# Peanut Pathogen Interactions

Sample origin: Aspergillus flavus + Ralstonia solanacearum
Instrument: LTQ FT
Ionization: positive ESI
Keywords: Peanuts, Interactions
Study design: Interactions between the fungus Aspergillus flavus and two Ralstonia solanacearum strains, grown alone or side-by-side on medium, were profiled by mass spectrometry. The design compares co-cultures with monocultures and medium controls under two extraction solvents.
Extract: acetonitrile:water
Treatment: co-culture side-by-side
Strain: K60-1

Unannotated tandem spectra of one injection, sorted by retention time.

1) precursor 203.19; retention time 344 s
[85.998:5]
[106.938:4]
[115.932:4]
[116.894:4]
[128.993:4]
[142.952:10]
[147.030:4]
[156.979:30]
[158.026:3]
[158.983:6]
[161.031:5]
[175.063:11]
[184.912:100]
[186.075:7]
[194.038:18]

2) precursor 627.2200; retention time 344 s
[464.194:15]
[465.250:14]
[479.184:11]
[497.265:15]
[498.142:11]
[507.198:13]
[511.220:32]
[512.153:58]
[530.236:15]
[539.305:21]
[566.331:23]
[567.119:21]
[569.276:31]
[578.178:12]
[582.182:20]
[583.185:14]
[590.433:17]
[591.422:71]
[608.199:100]
[609.197:59]
[610.202:16]
[617.727:14]

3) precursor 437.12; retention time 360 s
[241.046:17]
[274.117:11]
[275.069:14]
[303.118:9]
[305.101:11]
[308.151:9]
[316.130:10]
[346.195:10]
[354.996:13]
[375.153:9]
[376.255:9]
[377.047:9]
[391.151:9]
[392.220:10]
[393.129:28]
[400.215:14]
[401.148:18]
[418.174:59]
[419.155:100]
[420.204:13]
[427.427:26]
[428.374:11]

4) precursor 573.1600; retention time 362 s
[408.209:26]
[409.090:64]
[410.088:19]
[425.276:7]
[426.141:8]
[429.056:6]
[440.295:7]
[453.078:9]
[457.219:17]
[467.216:7]
[474.451:7]
[482.024:9]
[483.206:8]
[513.012:17]
[526.265:9]
[527.443:8]
[528.249:17]
[536.117:13]
[537.134:12]
[554.204:100]
[555.182:69]
[563.463:17]

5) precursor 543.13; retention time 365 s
[219.042:7]
[244.214:4]
[347.091:100]
[363.137:7]
[365.060:10]
[381.178:57]
[423.140:4]
[427.229:3]
[429.270:3]
[437.184:5]
[445.440:3]
[455.274:4]
[467.117:4]
[481.212:5]
[483.144:8]
[498.219:6]
[499.181:4]
[506.236:4]
[507.385:19]
[524.323:42]
[525.161:99]
[533.587:11]

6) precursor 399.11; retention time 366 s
[250.064:27]
[251.105:9]
[268.131:10]
[279.070:28]
[284.109:11]
[285.054:10]
[286.052:17]
[309.093:10]
[315.041:16]
[339.042:71]
[352.288:10]
[353.053:17]
[355.130:14]
[356.271:19]
[357.024:27]
[363.074:12]
[371.182:21]
[380.360:58]
[381.127:100]
[382.121:43]
[383.177:26]
[390.323:21]

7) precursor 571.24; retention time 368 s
[222.104:4]
[249.975:3]
[379.958:3]
[408.089:100]
[526.205:4]
[527.236:5]
[534.248:5]
[552.207:21]
[553.171:49]
[554.233:8]
[561.339:3]
[562.132:5]

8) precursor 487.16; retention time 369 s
[325.199:13]
[339.162:12]
[355.152:16]
[358.165:9]
[367.071:16]
[371.029:19]
[372.269:11]
[382.001:9]
[397.127:10]
[399.090:11]
[403.018:9]
[415.192:11]
[427.034:31]
[429.122:15]
[440.424:9]
[441.383:10]
[442.240:11]
[443.272:11]
[451.233:10]
[468.229:51]
[469.125:100]
[470.164:16]

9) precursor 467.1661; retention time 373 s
[245.088:31]
[305.072:27]
[306.071:7]
[336.117:7]
[338.081:7]
[347.088:22]
[348.063:7]
[353.197:9]
[362.228:10]
[407.116:32]
[408.131:9]
[421.257:8]
[422.211:8]
[423.159:16]
[424.113:11]
[431.130:8]
[432.087:8]
[437.312:7]
[449.166:100]
[450.165:59]
[451.156:8]
[458.484:26]

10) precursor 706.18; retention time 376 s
[347.113:4]
[381.141:8]
[509.034:50]
[510.154:15]
[525.161:8]
[543.144:29]
[544.247:12]
[547.318:4]
[590.359:5]
[644.048:6]
[645.166:10]
[646.144:7]
[661.309:5]
[687.205:100]
[688.224:53]

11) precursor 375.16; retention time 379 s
[129.060:14]
[228.098:15]
[246.222:23]
[261.216:14]
[285.163:42]
[287.073:12]
[289.108:10]
[291.150:19]
[313.312:12]
[314.304:18]
[315.045:15]
[318.210:11]
[328.995:40]
[330.217:21]
[331.174:45]
[343.157:18]
[345.100:14]
[346.992:19]
[356.363:63]
[357.142:100]
[358.157:11]
[365.720:25]

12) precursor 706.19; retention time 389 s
[347.142:4]
[363.159:3]
[381.103:9]
[509.073:47]
[510.175:16]
[525.116:4]
[526.075:4]
[543.145:21]
[544.258:10]
[547.257:7]
[590.252:6]
[592.285:5]
[630.944:3]
[634.152:4]
[644.167:4]
[645.265:13]
[646.221:7]
[661.350:5]
[687.191:100]
[688.236:53]
